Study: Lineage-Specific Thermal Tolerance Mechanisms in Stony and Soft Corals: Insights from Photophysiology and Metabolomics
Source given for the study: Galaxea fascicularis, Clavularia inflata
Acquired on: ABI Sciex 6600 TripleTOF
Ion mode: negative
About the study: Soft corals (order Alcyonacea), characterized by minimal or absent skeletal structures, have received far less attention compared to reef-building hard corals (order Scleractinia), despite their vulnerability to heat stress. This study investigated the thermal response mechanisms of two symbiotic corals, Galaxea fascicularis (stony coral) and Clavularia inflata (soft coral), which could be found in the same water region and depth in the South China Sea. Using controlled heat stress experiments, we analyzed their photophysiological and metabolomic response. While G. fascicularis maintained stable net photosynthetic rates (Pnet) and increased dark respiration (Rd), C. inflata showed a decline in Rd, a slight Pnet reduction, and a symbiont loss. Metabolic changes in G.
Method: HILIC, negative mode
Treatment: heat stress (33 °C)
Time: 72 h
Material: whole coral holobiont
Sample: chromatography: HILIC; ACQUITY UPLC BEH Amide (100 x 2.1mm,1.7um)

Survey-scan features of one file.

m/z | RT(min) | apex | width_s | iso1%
819.585 | 1.18 | 4.0e3 | 20 | -
334.162 | 1.18 | 3.8e3 | 5 | -
493.209 | 1.18 | 3.6e3 | 4 | -
324.990 | 1.18 | 2.9e3 | 7 | -
440.224 | 1.18 | 2.7e3 | 3 | -
464.277 | 1.18 | 2.5e3 | 5 | -
885.480 | 1.19 | 1.7e4 | 7 | 55
515.284 | 1.19 | 1.2e4 | 7 | 28
230.023 | 1.19 | 6.8e3 | 7 | -
256.236 | 1.19 | 6.5e3 | 22 | -
293.175 | 1.19 | 6.3e3 | 7 | -
230.997 | 1.19 | 5.7e3 | 19 | -
780.584 | 1.19 | 5.6e3 | 14 | -
842.592 | 1.19 | 5.1e3 | 22 | -
859.602 | 1.19 | 4.1e3 | 7 | -
172.991 | 1.19 | 3.9e3 | 16 | -
497.272 | 1.19 | 3.9e3 | 6 | -
792.555 | 1.19 | 3.5e3 | 5 | -
256.996 | 1.19 | 3.1e3 | 10 | -
96.960 | 1.19 | 2.7e3 | 8 | -
199.170 | 1.19 | 2.6e3 | 15 | -
315.195 | 1.20 | 1.8e4 | 11 | 25
535.302 | 1.20 | 1.5e4 | 17 | -
726.546 | 1.20 | 1.4e4 | 7 | 37
129.055 | 1.20 | 9.5e3 | 10 | -
169.086 | 1.20 | 9.0e3 | 7 | -
311.999 | 1.20 | 8.9e3 | 5 | -
804.607 | 1.20 | 7.4e3 | 15 | 49
182.998 | 1.20 | 6.0e3 | 11 | -
171.077 | 1.20 | 5.3e3 | 7 | -
193.123 | 1.20 | 4.6e3 | 7 | -
219.102 | 1.20 | 4.5e3 | 22 | -
553.267 | 1.20 | 4.5e3 | 21 | -
284.991 | 1.20 | 4.5e3 | 42 | -
271.206 | 1.20 | 4.4e3 | 7 | -
934.560 | 1.20 | 4.1e3 | 9 | -
175.112 | 1.20 | 3.9e3 | 8 | -
393.177 | 1.20 | 3.9e3 | 3 | -
248.188 | 1.20 | 3.7e3 | 93 | -
355.188 | 1.20 | 3.7e3 | 17 | -
421.193 | 1.20 | 3.6e3 | 3 | -
699.357 | 1.20 | 3.6e3 | 17 | -
970.527 | 1.20 | 3.6e3 | 7 | 92
407.205 | 1.20 | 3.0e3 | 15 | -
279.233 | 1.20 | 2.6e3 | 10 | -
214.071 | 1.20 | 2.6e3 | 3 | -
239.127 | 1.20 | 2.5e3 | 12 | -
984.577 | 1.20 | 2.5e3 | 3 | -
481.255 | 1.21 | 2.3e4 | 31 | 25
415.198 | 1.21 | 1.9e4 | 9 | 33
137.060 | 1.21 | 1.5e4 | 7 | -
239.050 | 1.21 | 1.3e4 | 15 | -
275.016 | 1.21 | 1.3e4 | 9 | -
349.235 | 1.21 | 1.1e4 | 7 | 26
637.269 | 1.21 | 9.5e3 | 5 | -
430.207 | 1.21 | 7.2e3 | 6 | -
845.499 | 1.21 | 5.4e3 | 8 | -
339.191 | 1.21 | 5.0e3 | 15 | -
673.239 | 1.21 | 4.8e3 | 4 | -
831.583 | 1.21 | 4.8e3 | 17 | -
284.267 | 1.21 | 4.4e3 | 18 | -
139.076 | 1.21 | 4.4e3 | 6 | -
259.012 | 1.21 | 4.2e3 | 8 | -
267.196 | 1.21 | 4.2e3 | 6 | -
635.448 | 1.21 | 4.1e3 | 6 | -
762.527 | 1.21 | 4.0e3 | 5 | -
791.554 | 1.21 | 3.9e3 | 7 | -
591.260 | 1.21 | 3.8e3 | 4 | -
700.258 | 1.21 | 3.7e3 | 3 | -
125.929 | 1.21 | 2.8e3 | 67 | -
499.218 | 1.21 | 2.7e3 | 3 | -
283.117 | 1.21 | 2.6e3 | 10 | -
245.031 | 1.23 | 2.7e4 | 11 | -
597.445 | 1.23 | 6.5e3 | 9 | -
969.569 | 1.23 | 5.6e3 | 5 | -
418.182 | 1.23 | 4.8e3 | 5 | -
369.180 | 1.23 | 3.3e3 | 5 | -
621.434 | 1.24 | 9.1e3 | 7 | 45
222.992 | 1.24 | 5.2e3 | 19 | -
647.450 | 1.24 | 4.8e3 | 7 | 58
859.466 | 1.24 | 4.3e3 | 8 | 63
635.316 | 1.24 | 4.0e3 | 7 | -
175.006 | 1.24 | 3.3e3 | 9 | -
607.418 | 1.24 | 2.8e3 | 4 | -
777.561 | 1.24 | 2.5e3 | 6 | -
293.211 | 1.25 | 1.2e4 | 5 | -
347.220 | 1.25 | 6.8e3 | 7 | -
171.139 | 1.25 | 4.6e3 | 60 | -
172.025 | 1.25 | 4.4e3 | 21 | -
1083.600 | 1.25 | 4.2e3 | 5 | -
1057.584 | 1.25 | 4.1e3 | 7 | -
269.057 | 1.25 | 3.2e3 | 5 | -
478.176 | 1.25 | 2.9e3 | 5 | -
205.035 | 1.25 | 2.8e3 | 17 | -
712.534 | 1.26 | 6.5e3 | 9 | -
775.528 | 1.26 | 6.1e3 | 11 | -
237.033 | 1.26 | 4.9e3 | 15 | -
1043.583 | 1.26 | 4.0e3 | 9 | -
835.461 | 1.26 | 2.8e3 | 9 | -
998.564 | 1.26 | 2.6e3 | 7 | -
596.442 | 1.27 | 1.9e4 | 9 | -
228.123 | 1.27 | 1.8e4 | 9 | 13
199.133 | 1.27 | 1.8e4 | 7 | -
357.205 | 1.27 | 1.2e4 | 10 | -
184.134 | 1.27 | 1.1e4 | 12 | -
790.548 | 1.27 | 1.1e4 | 15 | -
267.047 | 1.27 | 9.4e3 | 9 | -
856.631 | 1.27 | 9.4e3 | 19 | -
837.480 | 1.27 | 9.0e3 | 12 | 57
892.610 | 1.27 | 5.9e3 | 7 | 48
587.270 | 1.27 | 5.0e3 | 14 | -
423.198 | 1.27 | 4.6e3 | 13 | -
637.327 | 1.27 | 4.4e3 | 6 | -
273.061 | 1.27 | 3.4e3 | 7 | -
163.076 | 1.27 | 2.8e3 | 4 | -
621.269 | 1.27 | 2.8e3 | 9 | -
839.494 | 1.28 | 1.9e4 | 11 | 47
829.578 | 1.28 | 1.1e4 | 25 | -
283.024 | 1.28 | 1.1e4 | 9 | -
217.144 | 1.28 | 8.8e3 | 5 | -
776.551 | 1.28 | 6.0e3 | 6 | -
99.925 | 1.28 | 5.4e3 | 42 | -
936.644 | 1.28 | 5.1e3 | 16 | -
303.012 | 1.28 | 4.4e3 | 9 | -
835.471 | 1.28 | 4.2e3 | 7 | -
252.051 | 1.28 | 3.4e3 | 5 | -
268.047 | 1.28 | 3.1e3 | 3 | -
1039.543 | 1.28 | 2.9e3 | 8 | -
263.128 | 1.28 | 2.8e3 | 5 | -
984.578 | 1.28 | 2.7e3 | 9 | -
1069.553 | 1.29 | 2.0e4 | 10 | 63
413.180 | 1.29 | 1.8e4 | 9 | 29
969.547 | 1.29 | 1.3e4 | 13 | -
476.175 | 1.29 | 9.4e3 | 9 | -
364.256 | 1.29 | 9.2e3 | 12 | -
408.185 | 1.29 | 4.4e3 | 5 | -
876.596 | 1.29 | 4.3e3 | 7 | -
208.065 | 1.29 | 4.0e3 | 21 | -
965.518 | 1.29 | 3.8e3 | 11 | -
811.463 | 1.29 | 3.6e3 | 8 | -
870.650 | 1.29 | 3.4e3 | 6 | -
818.526 | 1.29 | 3.3e3 | 5 | -
163.049 | 1.29 | 3.3e3 | 49 | -
733.224 | 1.29 | 3.3e3 | 6 | -
920.648 | 1.29 | 3.2e3 | 5 | -
442.241 | 1.29 | 3.2e3 | 5 | -
779.572 | 1.29 | 2.6e3 | 9 | -
367.045 | 1.29 | 2.5e3 | 8 | -
241.010 | 1.29 | 2.4e3 | 12 | -
796.510 | 1.29 | 2.4e3 | 5 | -
373.200 | 1.30 | 1.3e4 | 15 | -
170.046 | 1.30 | 8.9e3 | 38 | -
833.470 | 1.30 | 6.0e3 | 17 | -
206.022 | 1.30 | 4.7e3 | 29 | -
971.547 | 1.30 | 4.6e3 | 3 | -
243.049 | 1.30 | 4.4e3 | 11 | -
868.602 | 1.30 | 4.0e3 | 20 | -
174.993 | 1.30 | 3.5e3 | 5 | -
233.040 | 1.30 | 3.4e3 | 31 | -
369.175 | 1.30 | 2.9e3 | 7 | -
166.050 | 1.30 | 2.9e3 | 17 | -
273.185 | 1.32 | 2.5e4 | 6 | 16
97.029 | 1.32 | 2.5e4 | 48 | -
292.121 | 1.32 | 2.4e4 | 15 | 15
251.051 | 1.32 | 2.2e4 | 40 | -
115.040 | 1.32 | 1.0e4 | 46 | -
403.260 | 1.32 | 8.4e3 | 12 | -
210.022 | 1.32 | 8.2e3 | 17 | -
474.256 | 1.32 | 4.4e3 | 11 | -
864.566 | 1.32 | 4.1e3 | 6 | -
287.044 | 1.32 | 4.0e3 | 17 | -
83.014 | 1.32 | 3.9e3 | 49 | -
267.145 | 1.32 | 3.5e3 | 45 | -
782.535 | 1.32 | 3.3e3 | 17 | -
127.076 | 1.32 | 2.6e3 | 4 | -
347.186 | 1.33 | 2.2e4 | 23 | 22
224.032 | 1.33 | 1.7e4 | 43 | -
188.002 | 1.33 | 1.2e4 | 19 | -
387.179 | 1.33 | 4.6e3 | 18 | -
930.526 | 1.33 | 4.2e3 | 17 | -
796.619 | 1.33 | 3.6e3 | 3 | -
607.180 | 1.33 | 3.4e3 | 15 | -
421.187 | 1.33 | 3.1e3 | 5 | -
271.226 | 1.33 | 2.7e3 | 6 | -
242.051 | 1.34 | 2.4e4 | 43 | -
521.285 | 1.34 | 1.6e4 | 25 | -
819.522 | 1.34 | 1.5e4 | 12 | 48
817.511 | 1.34 | 8.2e3 | 11 | -
887.555 | 1.34 | 7.6e3 | 13 | -
428.191 | 1.34 | 6.3e3 | 9 | -
908.542 | 1.34 | 5.6e3 | 15 | -
243.175 | 1.34 | 3.8e3 | 3 | -
835.577 | 1.34 | 3.6e3 | 9 | -
241.054 | 1.34 | 3.6e3 | 14 | -
882.651 | 1.34 | 3.6e3 | 20 | -
840.575 | 1.34 | 3.3e3 | 10 | -
302.030 | 1.34 | 3.0e3 | 13 | -
779.565 | 1.34 | 2.9e3 | 6 | -
464.138 | 1.34 | 2.5e3 | 5 | -
832.570 | 1.35 | 2.7e4 | 33 | -
411.237 | 1.35 | 1.7e4 | 9 | 24
350.205 | 1.35 | 8.4e3 | 19 | -
287.165 | 1.35 | 6.5e3 | 10 | -
183.102 | 1.35 | 5.5e3 | 17 | -
847.483 | 1.35 | 5.0e3 | 8 | -
751.222 | 1.35 | 4.2e3 | 14 | 56
207.102 | 1.35 | 3.8e3 | 10 | -
1003.560 | 1.35 | 2.7e3 | 7 | -
195.015 | 1.35 | 2.5e3 | 8 | -
209.118 | 1.35 | 2.5e3 | 6 | -
309.205 | 1.36 | 3.4e4 | 16 | 16
771.514 | 1.36 | 3.2e4 | 11 | -
249.975 | 1.36 | 2.7e4 | 97 | -
221.067 | 1.36 | 2.6e4 | 51 | 14
196.061 | 1.36 | 2.3e4 | 19 | -
217.028 | 1.36 | 1.2e4 | 27 | -
71.014 | 1.36 | 5.8e3 | 48 | -
193.086 | 1.36 | 5.0e3 | 13 | -
281.175 | 1.36 | 4.4e3 | 12 | -
115.076 | 1.36 | 3.7e3 | 4 | -
186.077 | 1.36 | 3.4e3 | 9 | -
892.572 | 1.36 | 3.4e3 | 9 | -
216.037 | 1.36 | 3.2e3 | 32 | -
627.285 | 1.36 | 3.0e3 | 11 | -
374.991 | 1.36 | 2.8e3 | 16 | -
866.587 | 1.36 | 2.7e3 | 6 | -
240.051 | 1.37 | 2.6e4 | 17 | -
269.077 | 1.37 | 5.3e3 | 6 | -
624.341 | 1.37 | 5.3e3 | 3 | -
417.181 | 1.37 | 2.9e3 | 7 | -
945.535 | 1.37 | 2.5e3 | 9 | -
116.929 | 1.38 | 2.1e4 | 60 | -
522.281 | 1.38 | 8.6e3 | 16 | -
349.088 | 1.38 | 5.8e3 | 19 | -
785.449 | 1.38 | 5.6e3 | 13 | -
85.030 | 1.38 | 3.9e3 | 9 | -
949.590 | 1.38 | 2.7e3 | 7 | -
791.497 | 1.39 | 2.9e4 | 12 | 47
1069.579 | 1.39 | 1.7e4 | 9 | -
833.572 | 1.39 | 1.2e4 | 31 | -
818.528 | 1.39 | 6.4e3 | 5 | -
601.300 | 1.39 | 4.8e3 | 5 | -
823.545 | 1.39 | 4.1e3 | 10 | -
399.181 | 1.39 | 3.3e3 | 7 | -
208.988 | 1.39 | 3.2e3 | 9 | -
343.166 | 1.39 | 2.9e3 | 9 | -
684.267 | 1.39 | 2.9e3 | 12 | -
1043.563 | 1.40 | 1.9e4 | 11 | 58
527.251 | 1.40 | 8.6e3 | 21 | -
483.115 | 1.40 | 8.6e3 | 28 | -
255.042 | 1.40 | 8.2e3 | 11 | -
303.160 | 1.40 | 8.0e3 | 17 | -
365.232 | 1.40 | 7.8e3 | 11 | -
835.569 | 1.40 | 7.2e3 | 11 | -
821.531 | 1.40 | 6.0e3 | 10 | 44
170.996 | 1.40 | 5.7e3 | 13 | -
798.559 | 1.40 | 5.4e3 | 15 | -
357.199 | 1.40 | 3.7e3 | 4 | -
840.579 | 1.40 | 3.5e3 | 5 | -
362.240 | 1.40 | 3.3e3 | 13 | -
197.064 | 1.40 | 3.2e3 | 10 | -
243.017 | 1.40 | 3.2e3 | 11 | -
770.507 | 1.40 | 3.2e3 | 9 | -
1046.568 | 1.40 | 3.2e3 | 7 | -
865.580 | 1.40 | 2.6e3 | 5 | -
229.001 | 1.40 | 2.6e3 | 3 | -
403.160 | 1.40 | 2.5e3 | 7 | -
245.028 | 1.41 | 2.3e4 | 7 | -
849.573 | 1.41 | 1.8e4 | 7 | -
300.039 | 1.41 | 1.3e4 | 20 | -
878.602 | 1.41 | 1.2e4 | 10 | -
269.992 | 1.41 | 1.0e4 | 26 | -
321.015 | 1.41 | 1.0e4 | 8 | -
719.209 | 1.41 | 8.3e3 | 9 | 60
861.597 | 1.41 | 6.6e3 | 20 | -
305.037 | 1.41 | 5.7e3 | 7 | -
1071.579 | 1.41 | 5.5e3 | 7 | -
1058.748 | 1.41 | 5.2e3 | 5 | 77
313.181 | 1.41 | 5.0e3 | 20 | -
290.183 | 1.41 | 4.5e3 | 13 | -
337.053 | 1.41 | 4.1e3 | 8 | -
851.588 | 1.41 | 4.0e3 | 12 | -
907.634 | 1.41 | 3.7e3 | 7 | -
755.498 | 1.41 | 3.5e3 | 6 | -
288.999 | 1.41 | 2.5e3 | 7 | -
1068.570 | 1.41 | 2.4e3 | 7 | -
331.191 | 1.43 | 3.4e4 | 13 | 22
253.032 | 1.43 | 1.9e4 | 9 | 28
435.287 | 1.43 | 4.2e3 | 15 | -
880.613 | 1.43 | 3.6e3 | 8 | -
171.066 | 1.43 | 3.1e3 | 9 | -
780.517 | 1.43 | 2.8e3 | 5 | -
796.555 | 1.44 | 3.5e4 | 10 | 47
848.560 | 1.44 | 2.0e4 | 7 | -
223.097 | 1.44 | 1.2e4 | 9 | -
441.202 | 1.44 | 1.0e4 | 9 | -
397.186 | 1.44 | 9.0e3 | 15 | -
273.072 | 1.44 | 5.1e3 | 9 | -
460.180 | 1.44 | 4.4e3 | 16 | -
805.550 | 1.44 | 3.3e3 | 15 | -
784.514 | 1.45 | 1.1e4 | 10 | 48
808.556 | 1.45 | 1.0e4 | 11 | 47
763.041 | 1.45 | 2.7e3 | 9 | -
757.500 | 1.46 | 2.6e4 | 13 | 60
269.009 | 1.46 | 2.1e4 | 10 | -
774.514 | 1.46 | 1.9e4 | 10 | 40
812.539 | 1.46 | 1.4e4 | 5 | -
563.321 | 1.46 | 1.0e4 | 13 | 30
906.630 | 1.46 | 7.1e3 | 9 | -
261.006 | 1.46 | 6.0e3 | 24 | -
283.154 | 1.46 | 4.4e3 | 7 | -
1041.552 | 1.46 | 4.1e3 | 10 | -
850.461 | 1.46 | 3.1e3 | 13 | -
971.538 | 1.46 | 2.9e3 | 10 | -
904.613 | 1.46 | 2.8e3 | 7 | -
175.112 | 1.46 | 2.7e3 | 9 | -
721.214 | 1.46 | 2.6e3 | 7 | -
761.450 | 1.47 | 1.8e4 | 15 | 43
237.113 | 1.47 | 1.7e4 | 7 | -
209.949 | 1.47 | 1.5e4 | 29 | -
599.302 | 1.47 | 1.2e4 | 16 | -
969.524 | 1.47 | 8.3e3 | 11 | -
879.606 | 1.47 | 6.0e3 | 9 | -
322.069 | 1.47 | 5.8e3 | 13 | -
675.348 | 1.47 | 5.6e3 | 7 | -
399.169 | 1.47 | 4.3e3 | 4 | -
417.176 | 1.47 | 4.1e3 | 5 | -
1071.592 | 1.47 | 4.0e3 | 5 | -
1067.565 | 1.47 | 4.0e3 | 7 | -
446.203 | 1.47 | 3.7e3 | 11 | -
496.253 | 1.47 | 3.5e3 | 10 | -
195.102 | 1.47 | 3.5e3 | 22 | -
193.123 | 1.47 | 2.4e3 | 3 | -
626.319 | 1.48 | 1.3e4 | 9 | 52
1045.571 | 1.48 | 6.0e3 | 11 | -
876.585 | 1.48 | 4.9e3 | 8 | -
395.171 | 1.48 | 4.5e3 | 17 | -
412.196 | 1.48 | 3.7e3 | 15 | -
843.485 | 1.48 | 3.4e3 | 10 | -
383.207 | 1.49 | 2.8e4 | 11 | 22
708.504 | 1.49 | 1.1e4 | 8 | 39
114.936 | 1.49 | 6.8e3 | 66 | -
965.512 | 1.49 | 3.2e3 | 3 | -
645.293 | 1.49 | 2.8e3 | 5 | -
737.450 | 1.50 | 2.7e4 | 15 | 42
395.242 | 1.50 | 2.3e4 | 29 | 21
601.306 | 1.50 | 1.0e4 | 22 | -
744.482 | 1.50 | 6.2e3 | 11 | 71
469.241 | 1.50 | 5.1e3 | 15 | -
649.332 | 1.50 | 4.3e3 | 7 | -
375.216 | 1.51 | 1.6e4 | 37 | 23
487.253 | 1.51 | 1.0e4 | 11 | -
747.515 | 1.51 | 9.8e3 | 13 | -
329.175 | 1.51 | 7.9e3 | 9 | -
407.255 | 1.51 | 6.3e3 | 13 | -
281.008 | 1.51 | 5.2e3 | 9 | -
294.137 | 1.51 | 4.5e3 | 31 | -
392.168 | 1.51 | 3.5e3 | 10 | -
257.077 | 1.51 | 3.4e3 | 13 | -
253.990 | 1.52 | 4.2e3 | 9 | -
174.043 | 1.52 | 3.8e3 | 24 | -
389.190 | 1.54 | 1.4e4 | 22 | 36
551.279 | 1.54 | 8.6e3 | 11 | -
515.314 | 1.54 | 5.5e3 | 5 | -
342.086 | 1.54 | 4.4e3 | 24 | -
612.328 | 1.54 | 4.0e3 | 11 | -
357.205 | 1.54 | 3.7e3 | 14 | -
984.579 | 1.54 | 3.7e3 | 6 | -
551.340 | 1.55 | 3.0e4 | 7 | 29
819.487 | 1.55 | 1.7e4 | 8 | 51
527.290 | 1.55 | 1.7e4 | 9 | 27
997.553 | 1.55 | 1.4e4 | 11 | 59
175.009 | 1.55 | 1.3e4 | 12 | -
817.472 | 1.55 | 1.1e4 | 10 | 55
669.280 | 1.55 | 6.2e3 | 7 | -
863.484 | 1.55 | 5.6e3 | 11 | -
271.057 | 1.55 | 3.5e3 | 8 | -
307.032 | 1.55 | 3.1e3 | 9 | -
921.565 | 1.55 | 2.9e3 | 5 | -
578.313 | 1.55 | 2.9e3 | 13 | -
591.209 | 1.55 | 2.7e3 | 8 | -
1021.563 | 1.56 | 2.7e4 | 12 | 53
653.306 | 1.56 | 1.7e4 | 8 | 38
162.049 | 1.56 | 1.6e4 | 52 | -
187.024 | 1.56 | 1.6e4 | 31 | -
144.038 | 1.56 | 7.3e3 | 52 | -
239.077 | 1.56 | 3.7e3 | 6 | -
861.496 | 1.56 | 2.7e3 | 7 | -
341.084 | 1.57 | 2.9e4 | 24 | -
610.320 | 1.57 | 2.8e4 | 9 | 40
283.263 | 1.57 | 2.4e4 | 68 | -
203.056 | 1.57 | 2.2e4 | 50 | -
549.324 | 1.57 | 2.1e4 | 6 | 31
608.304 | 1.57 | 2.0e4 | 9 | 43
491.320 | 1.57 | 2.0e4 | 7 | 25
554.309 | 1.57 | 1.9e4 | 8 | -
552.295 | 1.57 | 1.3e4 | 9 | 49
655.328 | 1.57 | 1.2e4 | 9 | 36
392.211 | 1.57 | 7.9e3 | 22 | -
683.289 | 1.57 | 7.5e3 | 7 | -
